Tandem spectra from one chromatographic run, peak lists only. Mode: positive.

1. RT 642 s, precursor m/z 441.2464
158.114 57
226.943 69
306.904 66
343.709 69
368.401 59
371.165 62
396.822 74
401.303 63
402.309 63
420.348 57
437.738 69
438.504 74
439.280 100

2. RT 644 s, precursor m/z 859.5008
150.920 5
158.963 10
159.165 7
189.014 6
205.071 7
226.953 10
243.210 6
248.274 6
256.936 6
301.174 6
318.880 7
320.867 13
441.243 8
441.297 100
442.067 6
442.298 45
443.301 12
456.836 6
457.241 6
732.502 7
787.822 6
792.573 6

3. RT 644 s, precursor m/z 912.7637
158.966 8
208.995 8
226.949 16
260.888 8
350.145 8
362.925 7
363.925 7
377.221 8
433.903 10
441.306 8
452.986 7
472.272 9
494.565 100
495.568 40
496.567 14
567.792 8
587.279 9
591.274 10
629.859 9
749.418 10
777.537 11
909.605 8

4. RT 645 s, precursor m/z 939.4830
147.922 14
226.952 47
294.941 15
333.956 15
346.064 13
362.934 29
368.710 14
422.887 13
446.876 15
521.598 13
522.597 100
523.600 32
537.234 29
538.227 22
614.345 14
634.894 19
659.286 22
680.774 13
692.755 14
702.862 19
872.760 14
937.565 30

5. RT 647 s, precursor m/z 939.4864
175.962 10
226.953 21
295.037 12
301.354 10
362.928 12
389.215 10
405.309 11
430.912 27
447.824 10
498.902 15
522.595 100
523.596 31
524.616 10
533.067 10
537.225 33
538.222 11
614.257 12
615.269 11
895.572 12
935.792 9
937.575 19
937.649 10

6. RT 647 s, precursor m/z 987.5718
100.985 12
107.967 10
149.135 11
226.949 26
228.957 10
323.008 10
362.973 10
438.501 13
439.502 10
441.299 100
442.301 11
494.567 11
508.574 24
569.378 36
570.384 28
575.373 10
588.414 10
592.816 10
675.286 11
719.530 10
839.710 10
907.225 11

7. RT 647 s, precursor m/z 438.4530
163.150 61
184.886 63
189.121 68
191.127 77
224.945 63
242.283 71
306.145 63
315.161 74
316.155 61
324.133 56
354.915 100
366.913 89
371.023 66
377.330 69
398.776 66
435.256 56
436.328 66

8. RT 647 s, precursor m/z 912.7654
226.952 9
252.891 7
322.865 7
397.417 6
415.190 6
430.898 8
435.252 6
442.880 8
449.810 7
488.805 7
494.566 100
495.299 8
495.572 49
496.579 8
641.100 7
644.562 7
701.333 7
760.795 6
776.911 6
837.381 6
864.420 7
910.571 6

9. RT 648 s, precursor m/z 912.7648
158.969 5
184.889 6
226.953 32
252.881 6
311.933 6
363.930 6
369.311 6
392.237 5
441.299 6
494.568 100
495.570 49
496.577 12
497.572 8
500.487 5
551.375 5
559.255 5
583.211 7
591.266 6
637.326 7
780.572 5
813.433 7
864.520 8

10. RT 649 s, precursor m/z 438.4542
158.964 72
167.867 69
226.953 55
269.936 97
270.093 72
293.017 57
294.941 49
301.178 82
303.747 64
315.157 49
321.865 53
342.387 78
371.157 99
403.672 47
406.216 72
413.258 62
433.717 100
436.412 49

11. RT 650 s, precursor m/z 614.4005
161.130 11
174.019 12
201.097 13
226.953 11
301.212 45
302.213 11
311.223 26
318.244 27
338.962 12
358.235 100
359.228 41
376.244 26
389.812 12
412.284 20
447.235 11
502.413 12
571.655 12
583.398 13
596.453 30
611.422 17
611.562 15
611.933 23

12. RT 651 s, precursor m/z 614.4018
100.043 12
158.019 18
174.071 14
184.889 12
264.256 14
278.256 20
296.255 15
301.211 45
302.212 29
303.216 15
306.905 13
318.241 21
320.904 13
358.234 100
359.243 24
373.288 13
376.249 30
377.251 16
570.386 15
596.463 24
597.460 20
612.423 12

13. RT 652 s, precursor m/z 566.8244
109.899 11
114.053 11
135.060 11
147.116 15
158.967 31
159.120 13
226.952 51
241.290 11
256.267 12
278.250 33
279.241 26
296.258 100
314.275 17
332.271 16
362.929 35
363.928 15
370.296 13
430.918 40
431.914 11
534.490 32
535.490 13
552.496 78

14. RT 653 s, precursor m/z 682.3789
107.969 19
176.818 21
226.955 90
242.934 17
263.128 100
264.131 17
301.210 44
358.231 48
359.233 24
376.244 24
378.893 22
412.865 18
441.303 24
537.247 21
599.887 23
614.472 82
614.518 43
615.480 25
666.616 22
678.472 49
679.481 42
680.466 68

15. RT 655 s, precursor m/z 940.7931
158.969 8
226.953 37
243.952 10
270.320 9
362.933 10
441.296 10
494.560 8
520.586 11
522.178 11
522.594 100
523.601 36
524.608 20
537.225 20
538.217 11
551.741 8
613.227 11
614.244 8
634.866 9
660.301 9
838.835 8
916.055 8
937.574 10

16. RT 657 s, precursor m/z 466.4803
130.967 73
149.021 92
158.969 85
173.098 100
184.886 88
214.268 85
226.254 79
231.836 96
239.161 94
240.268 81
242.289 67
243.279 85
275.154 81
276.171 90
277.141 73
353.809 77
369.158 75
404.039 94
437.501 75
464.407 81

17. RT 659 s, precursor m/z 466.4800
97.067 55
150.029 56
179.974 52
183.066 61
207.954 55
215.256 69
226.949 56
242.928 49
270.326 73
324.086 100
354.183 59
356.243 69
357.138 55
358.693 59
400.096 49
419.321 62
434.679 70
463.303 65
463.463 56

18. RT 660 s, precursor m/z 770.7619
158.967 12
226.952 100
238.140 8
362.926 28
363.926 10
422.876 10
430.916 61
451.301 9
498.903 50
499.906 13
566.887 56
567.896 9
634.879 27
635.882 15
636.419 17
637.443 11
702.858 14
703.866 11
706.437 13
766.477 15
767.521 8
767.683 13

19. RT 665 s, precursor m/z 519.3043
209.150 35
236.879 42
268.306 35
270.316 80
271.322 40
277.731 38
284.298 50
285.205 37
306.298 37
315.302 47
315.765 56
381.311 40
391.137 38
407.245 42
440.529 43
441.298 100
453.172 41
488.333 45
490.235 40
496.474 36
516.284 44
516.354 44

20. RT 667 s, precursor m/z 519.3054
242.119 31
256.892 34
270.317 69
271.322 50
312.826 28
330.848 32
360.328 33
362.932 28
390.032 34
431.101 31
436.894 27
441.292 100
442.309 34
459.453 34
462.958 28
464.334 32
488.325 41
498.659 33
509.316 38
516.354 31
517.380 68
517.550 45

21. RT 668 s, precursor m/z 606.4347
158.969 36
187.054 27
200.950 48
249.250 25
267.182 27
308.881 26
332.230 28
336.909 27
382.290 33
467.013 35
472.908 25
539.611 25
540.911 40
569.370 100
569.480 30
569.528 33
588.490 29
603.409 35
603.763 35
604.428 28
604.519 40
604.571 26

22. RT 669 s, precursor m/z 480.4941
178.221 12
219.207 10
226.251 13
230.930 11
242.917 10
312.079 13
319.030 14
327.735 11
354.984 14
374.287 11
386.821 10
390.675 10
438.408 12
441.298 100
441.928 10
442.229 11
442.306 29
443.304 12
464.525 10
468.730 11
477.397 11
478.568 11

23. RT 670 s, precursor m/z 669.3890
158.961 52
160.975 19
167.183 20
222.776 19
226.952 100
264.260 20
272.902 20
301.222 24
362.920 31
420.784 21
430.918 24
498.899 52
533.368 21
538.460 19
569.379 37
586.670 19
629.014 20
662.511 21
665.640 26
666.414 40
666.448 24
667.243 24

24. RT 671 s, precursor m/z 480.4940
226.949 22
254.281 19
271.314 18
307.187 22
337.772 23
415.319 13
440.153 28
441.301 100
441.529 15
442.306 38
443.301 16
448.176 25
464.518 24
477.486 18
478.025 22
478.530 21

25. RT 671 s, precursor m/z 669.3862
158.963 94
226.955 100
228.954 37
231.197 38
294.934 46
351.178 39
352.829 38
362.930 71
363.937 40
365.933 38
368.233 83
386.228 41
386.265 38
387.238 42
400.921 42
412.251 44
430.912 38
484.277 56
511.312 38
606.482 44
665.426 42
666.654 40

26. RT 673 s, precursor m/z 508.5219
254.285 37
256.306 100
284.325 55
306.898 45
406.319 44
410.664 64
422.224 36
423.989 38
428.665 42
437.676 45
441.294 37
442.214 47
442.302 40
445.426 39
453.796 42
474.316 39
489.398 36
505.169 56
505.309 45
505.809 36
506.431 36
506.571 44

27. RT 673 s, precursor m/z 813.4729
64.976 9
115.886 9
172.094 9
230.931 11
297.164 10
300.784 10
301.204 9
339.300 9
353.270 9
355.297 10
366.851 12
441.300 12
534.256 21
535.271 100
536.177 11
536.270 51
537.269 12
559.523 9
609.800 9
680.451 13
765.568 9
810.524 9

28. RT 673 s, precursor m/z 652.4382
142.939 61
278.253 62
331.136 66
362.920 99
378.896 97
379.932 66
382.232 68
434.235 66
449.147 68
449.818 65
491.550 72
534.340 62
583.003 73
594.513 62
610.366 75
611.935 62
620.890 70
649.426 100
649.696 66
650.442 73
650.530 66
650.884 63

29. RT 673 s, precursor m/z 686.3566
104.993 8
120.989 10
268.065 9
352.249 8
430.916 9
474.125 8
516.130 8
519.382 8
605.418 48
606.420 20
619.656 8
644.991 9
647.516 8
650.427 8
664.518 9
665.527 8
666.601 8
682.521 77
682.604 8
683.526 100
684.537 21
684.603 10

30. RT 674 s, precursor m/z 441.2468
159.120 19
199.134 27
258.006 17
262.885 15
262.918 17
306.922 16
315.150 14
316.158 17
339.747 24
371.180 22
390.409 15
401.120 17
421.827 17
438.503 100
439.271 18
439.504 48

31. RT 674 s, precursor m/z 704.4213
128.013 12
139.942 10
158.969 17
164.923 15
226.953 47
235.133 13
343.263 13
358.268 39
359.254 17
362.922 16
390.229 11
400.280 100
401.280 20
424.276 9
430.915 61
442.286 11
550.280 9
566.885 13
622.499 15
627.489 10
634.407 10
702.450 12

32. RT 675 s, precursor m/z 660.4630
100.038 35
125.104 23
128.155 23
165.170 24
197.189 37
222.221 75
232.901 24
240.230 28
252.876 31
292.226 23
310.242 66
311.221 100
312.227 35
313.226 28
314.306 30
444.330 31
624.510 28
625.528 28
642.528 56
643.534 32
658.584 46
660.468 27

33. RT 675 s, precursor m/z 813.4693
101.121 7
148.929 6
210.127 7
261.219 7
306.939 8
320.854 6
345.234 8
498.893 6
508.570 7
534.018 7
534.260 35
535.269 100
536.273 38
537.272 8
654.647 6
674.497 18
675.502 7
680.454 9
680.504 6
696.569 8
743.474 6
811.474 6

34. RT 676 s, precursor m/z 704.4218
129.013 12
132.010 12
158.967 33
164.923 32
205.097 12
226.953 46
330.242 14
357.203 20
358.269 77
359.259 28
360.256 18
362.930 16
375.205 19
396.263 15
400.279 100
401.287 48
430.917 34
442.291 33
495.263 20
604.488 22
623.514 15
624.500 13

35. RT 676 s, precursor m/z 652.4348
158.961 77
181.086 81
184.888 69
235.129 93
245.949 66
335.216 71
337.225 74
352.244 100
450.308 69
463.347 67
554.804 69
610.395 69
620.418 64
634.514 69
648.409 64
649.435 86
649.513 66
649.609 97
649.832 67
649.878 64
650.431 77
650.706 66

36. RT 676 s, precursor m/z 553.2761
180.995 10
182.910 12
216.918 9
226.956 10
233.177 9
318.317 10
380.778 9
383.159 11
385.148 9
441.216 11
446.468 9
497.205 12
497.280 100
498.288 33
499.279 9
499.341 10
511.518 9
545.374 9
550.626 25
551.275 10
551.438 13
551.620 13

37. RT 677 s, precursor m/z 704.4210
104.994 14
128.008 13
142.946 10
158.027 10
158.966 44
164.921 11
226.955 54
265.960 11
282.037 10
358.266 40
359.259 28
362.931 21
378.997 11
400.278 100
401.284 25
430.919 49
498.889 14
566.885 14
569.384 13
622.505 11
623.506 17
658.160 11

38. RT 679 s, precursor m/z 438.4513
190.902 77
233.002 100
252.875 77
286.322 73
300.264 88
310.781 96
315.158 100
325.984 77
369.177 79
377.310 88
435.879 75

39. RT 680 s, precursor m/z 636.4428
156.861 12
158.966 40
188.987 13
226.954 51
267.199 13
336.253 11
362.930 100
363.717 11
363.979 13
399.285 12
417.298 12
430.916 50
442.303 19
498.904 11
536.566 14
536.603 13
569.381 16
614.845 11
633.422 25
634.195 12
634.411 40
634.730 13

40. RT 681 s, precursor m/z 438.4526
149.021 89
158.959 81
177.118 100
214.251 89
243.149 65
243.288 91
267.127 65
327.211 65
407.778 67

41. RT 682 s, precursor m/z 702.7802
158.967 39
159.967 10
226.953 58
249.119 10
298.913 10
359.259 11
362.927 21
363.927 12
400.281 39
430.915 100
431.913 16
442.293 12
498.905 18
566.881 33
567.389 9
570.375 11
626.548 10
634.410 14
635.404 10
636.415 12
669.462 11
700.502 13

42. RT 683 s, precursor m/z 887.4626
158.964 32
226.956 44
466.531 20
473.228 13
531.227 13
533.231 12
536.230 16
548.292 13
549.245 39
559.231 15
589.185 12
590.253 14
591.256 36
592.261 43
608.261 34
609.267 100
610.271 56
719.864 12
796.769 13
820.564 13
884.482 13
885.553 60

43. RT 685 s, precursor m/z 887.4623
158.969 15
226.954 62
430.917 33
460.232 17
466.536 41
467.542 18
495.563 15
503.232 16
537.241 20
549.243 26
550.249 21
577.264 16
591.264 56
592.271 14
608.265 26
609.267 100
610.274 50
611.271 17
634.881 14
754.588 17
885.551 58
885.705 14

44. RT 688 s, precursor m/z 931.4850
129.960 28
226.954 100
283.142 35
314.964 34
360.328 33
362.928 51
430.910 73
504.251 45
537.228 53
565.245 68
575.235 31
593.270 56
606.236 30
607.250 47
624.859 35
653.294 50
654.303 42
730.426 31
741.393 42
770.839 31
927.729 35
928.736 30

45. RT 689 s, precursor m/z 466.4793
213.135 28
226.951 25
240.273 30
241.280 37
242.285 100
243.294 39
250.827 34
262.911 28
265.960 39
328.941 36
362.942 36
376.154 36
421.390 43
463.913 28
464.519 29

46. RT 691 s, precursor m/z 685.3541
226.953 27
266.999 18
272.199 18
273.109 19
312.308 21
330.234 23
343.166 18
353.232 16
359.253 31
400.279 17
430.748 19
497.266 17
558.885 17
605.417 38
606.422 16
620.417 17
621.423 29
622.420 24
645.019 18
665.537 18
682.518 100
683.521 93

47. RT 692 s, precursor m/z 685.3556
83.913 10
226.953 41
344.256 9
359.253 13
413.233 9
421.884 10
430.912 11
442.310 10
498.900 10
548.847 10
605.419 23
607.379 11
616.515 9
621.406 14
659.959 10
681.451 16
682.410 13
682.524 100
682.585 16
682.637 9
683.440 9
683.528 63

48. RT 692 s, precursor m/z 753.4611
158.964 73
166.130 52
196.975 47
226.956 96
227.964 64
312.333 52
346.345 56
382.150 64
447.196 54
458.834 51
516.383 47
531.215 47
621.386 88
649.817 52
670.514 52
684.466 59
688.511 73
709.379 100
711.400 70
750.569 66
751.503 56
753.454 50

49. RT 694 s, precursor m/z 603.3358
158.964 46
162.979 24
167.145 25
226.954 100
227.960 24
260.130 28
265.974 28
294.941 29
430.929 29
433.957 23
466.923 26
487.713 23
533.356 26
566.877 32
588.456 26
596.898 26
599.580 26
599.883 24
600.556 28
601.385 31
601.447 26
601.541 26

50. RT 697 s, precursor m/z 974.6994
158.967 20
209.795 13
226.952 100
294.938 18
298.197 12
311.261 10
325.380 12
362.922 21
363.933 10
388.852 10
394.873 12
430.914 23
441.304 19
442.287 14
498.906 13
566.880 13
636.425 10
702.877 19
772.538 11
838.845 20
885.574 11
971.575 14

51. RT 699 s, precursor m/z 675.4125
135.060 32
158.967 34
226.950 50
334.287 37
347.239 36
348.254 77
358.239 39
405.276 32
418.278 30
435.282 100
442.301 33
489.385 31
543.456 32
570.448 34
588.454 90
589.460 34
636.429 34
657.485 37
657.955 32
672.432 58
672.590 42
673.522 40

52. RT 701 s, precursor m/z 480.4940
226.937 23
228.231 21
231.133 20
242.279 23
254.291 20
275.728 20
286.203 31
297.125 23
345.900 24
371.163 24
380.428 26
439.296 28
441.293 100
442.305 40
443.302 20
445.778 30
447.082 20
464.515 20
477.483 19

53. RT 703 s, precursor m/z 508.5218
130.159 35
159.967 31
254.259 31
256.261 72
256.303 55
261.747 40
270.322 32
284.288 28
297.170 28
306.893 26
322.181 27
371.173 47
403.714 26
441.296 100
442.518 41
462.515 27
467.357 30
471.224 39
481.420 30
481.905 30
506.192 34
506.529 32

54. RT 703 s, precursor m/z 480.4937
107.966 37
158.966 35
162.941 31
214.019 31
215.145 48
226.952 38
238.142 38
256.296 40
258.274 33
268.266 39
270.307 31
297.170 32
365.886 35
399.848 32
439.278 44
441.293 100
441.978 41
442.308 75
443.324 39
449.830 40
459.315 36
478.746 43

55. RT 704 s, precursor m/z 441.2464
146.119 15
203.066 14
206.221 14
226.949 21
236.916 14
251.250 14
275.180 13
280.805 15
306.883 23
315.158 23
329.259 13
329.905 14
371.162 22
375.166 13
400.653 12
408.867 14
424.952 14
438.277 13
438.506 100
439.274 30
439.314 13
439.506 48

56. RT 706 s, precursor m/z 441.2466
160.003 46
196.071 63
238.091 42
315.158 43
323.270 55
356.721 66
371.168 43
438.515 100
439.327 50
439.467 42
439.514 42

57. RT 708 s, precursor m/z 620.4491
95.085 62
132.074 52
216.927 50
257.233 48
278.246 56
280.308 61
283.332 54
284.817 66
289.158 54
311.294 50
329.241 53
337.231 47
340.365 88
347.295 61
368.271 49
429.247 48
447.984 50
602.516 47
603.461 56
617.417 100
618.416 86
618.934 56

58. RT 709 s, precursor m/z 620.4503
200.965 35
226.957 93
230.934 28
287.320 30
340.358 39
352.904 28
395.176 35
430.927 40
455.366 33
456.833 32
549.333 36
591.363 38
616.455 30
617.421 62
617.456 75
617.554 42
617.607 29
618.088 30
618.431 100
618.506 61
618.577 45
620.445 75

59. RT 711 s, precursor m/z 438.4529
83.027 55
119.013 89
135.027 69
158.967 60
174.003 82
234.225 57
242.289 54
315.163 86
368.978 60
371.162 100
372.166 55
381.785 63
394.257 65
396.438 85
402.421 68
435.256 63

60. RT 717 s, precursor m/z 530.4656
135.148 5
158.967 14
175.959 5
226.006 5
226.954 100
279.872 5
281.282 5
306.169 5
314.811 5
362.930 8
415.223 5
451.801 6
458.421 6
467.694 5
495.853 5
512.794 5
520.031 6
526.328 5
527.393 8
528.339 5
528.560 12
528.650 5

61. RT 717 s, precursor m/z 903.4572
158.965 14
226.953 100
294.937 18
362.927 21
430.916 36
487.262 11
497.330 12
498.894 12
505.222 12
519.240 14
520.243 15
566.891 14
566.899 22
575.263 15
576.266 20
593.271 19
594.275 17
634.874 25
661.303 21
662.289 15
759.357 12
770.852 19

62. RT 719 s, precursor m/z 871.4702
69.019 8
226.953 100
308.878 8
335.227 9
362.931 21
381.334 8
430.914 25
566.893 19
592.268 19
593.279 29
594.277 9
595.315 8
622.170 8
635.874 8
706.841 8
803.591 8
807.560 9
838.857 10
867.558 9
868.534 9
868.818 12
869.675 12

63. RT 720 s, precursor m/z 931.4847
226.954 100
227.957 32
362.928 27
430.914 46
441.297 36
503.247 33
521.253 36
547.230 41
565.246 39
566.240 38
587.302 26
593.263 59
594.272 43
607.248 35
643.974 28
653.303 56
797.775 32
838.832 29
861.485 26
863.500 27
928.860 29
929.462 42

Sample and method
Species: Cyanobacteria
Instrument: maXis
Preparation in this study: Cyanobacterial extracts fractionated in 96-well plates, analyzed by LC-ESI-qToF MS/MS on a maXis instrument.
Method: LC-ESI-qToF MS/MS, maXis
Data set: Cyanobacteria
